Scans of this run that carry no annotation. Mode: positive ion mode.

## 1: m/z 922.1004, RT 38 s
Abundant, above 25% of base peak: 922.0920
Less abundant, 5-25%: 213.0345 633.4977 535.6877 564.9891 588.9457 118.0959 721.8694 566.7306 445.0388 497.0173 580.9489 514.9372 377.9193 459.8378 560.0396
Low abundance, below 5%: 535.8805 803.6122 812.0493

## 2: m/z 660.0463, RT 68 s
Abundant, above 25% of base peak: 242.9492 122.9351 226.9733 258.9230
Less abundant, 5-25%: 174.9572 248.9061 316.9020 260.9232 192.9268 274.8968 384.8931 124.9347 244.9449 106.9567 430.9561 326.9211 530.8898 250.9035 362.9698 320.9069 462.9114 446.9149

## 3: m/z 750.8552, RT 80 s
Abundant, above 25% of base peak: 258.9237 242.9474 122.9354 274.8994
Less abundant, 5-25%: 190.9277 394.9119 326.9167 260.9233 174.9563 378.9394 206.9033 276.8958 124.9333 410.8889 462.9032 342.8854 226.9693 259.9257
Low abundance, below 5%: 478.8778 396.9091 243.9562 106.9568

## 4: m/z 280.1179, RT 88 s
Abundant, above 25% of base peak: 221.0505 263.9448
Less abundant, 5-25%: 104.1233 227.9189 245.9299
Low abundance, below 5%: 222.0555 237.9137 209.9040 105.1244 223.0542 175.1430 156.0829 228.9138 129.1198 129.0864 239.0667 98.9980 246.9293 225.9259 262.9667 154.0745 152.0981

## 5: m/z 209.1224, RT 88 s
Abundant, above 25% of base peak: 110.0871 136.1049
Less abundant, 5-25%: 181.1358 116.0894 111.0911 121.0594 166.0814 114.1099 124.0941 95.0722 125.0874 131.0902 189.0042 110.0162 149.1187
Low abundance, below 5%: 145.0726 184.1053 139.1073 139.0642 115.1029 138.1208 111.0745

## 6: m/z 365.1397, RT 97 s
Abundant, above 25% of base peak: 203.0840
Less abundant, 5-25%: 152.0802 185.0660 129.1191 347.1432 231.1332 204.0854 128.0867 143.1001 189.0383
Low abundance, below 5%: 226.1139 171.1011 130.0698 213.1179 191.1242 275.1187 221.1022 183.0595 218.0739 198.0935 246.1336 165.0955

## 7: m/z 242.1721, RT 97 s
Abundant, above 25% of base peak: 225.1564 141.0861
Less abundant, 5-25%: 226.1586 179.1442 197.1563 151.1458 170.0928 134.1147 180.1508
Low abundance, below 5%: 112.0904 141.1212 142.0890 194.1245 140.0883 115.1021 169.0867 125.0937 124.1293 123.0762 96.0552 154.1115 155.1033

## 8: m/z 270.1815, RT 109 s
Abundant, above 25% of base peak: 211.1395 210.1544 183.1390
Less abundant, 5-25%: 165.1250 141.0863 98.0727 164.1418 153.0928 212.1414 182.1560 111.0878 110.0859 156.0985 184.1457
Low abundance, below 5%: 236.1459 229.1761 169.1284 124.1075 170.0895 121.0408 111.0744 111.0467

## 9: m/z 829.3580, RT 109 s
Abundant, above 25% of base peak: 145.0705 325.1635 163.0837 127.0566
Less abundant, 5-25%: 164.0864 326.1740 622.1122 244.1711 289.1395 146.0744 480.0635 622.1469 480.7813 497.8049 348.1219 496.9779 391.4081 450.1195 487.2285
Low abundance, below 5%: 103.0513 162.1011 357.7682

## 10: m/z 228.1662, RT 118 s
Abundant, above 25% of base peak: 169.1222 141.1224
Less abundant, 5-25%: 141.0873 98.0749 142.1247 99.0730 140.1414 212.1476
Low abundance, below 5%: 169.0885 184.9884 108.1005 112.0675 130.9414 201.1641 170.1219 109.1171 202.1737 96.0936 137.1152 178.1138 100.0644 129.0044

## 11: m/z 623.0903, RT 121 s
Abundant, above 25% of base peak: 540.0868 478.0614 558.0989 476.0650
Less abundant, 5-25%: 394.0294 456.0563 414.0393 416.0349 332.0042 541.0890 352.0121 289.9869 287.9909 354.0073 458.0509 333.9996 396.0249 291.9834
Low abundance, below 5%: 374.0202 479.0569 311.9948 290.9709

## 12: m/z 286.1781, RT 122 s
Abundant, above 25% of base peak: 181.1241 209.1233 227.1379
Less abundant, 5-25%: 139.0715 138.1161 210.1257 98.0775 182.1317 175.1461 155.1062 189.1237 140.1009 183.9429 269.1734 174.9909 178.9986 127.0995
Low abundance, below 5%: 148.1078 167.0694 117.0863 158.1195 244.1618

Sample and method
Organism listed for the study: Colostethus panamansis
Instrument: maXis
Setting: dorsal skin
Extract: ethyl acetate
Medium: R2A broth
Dataset: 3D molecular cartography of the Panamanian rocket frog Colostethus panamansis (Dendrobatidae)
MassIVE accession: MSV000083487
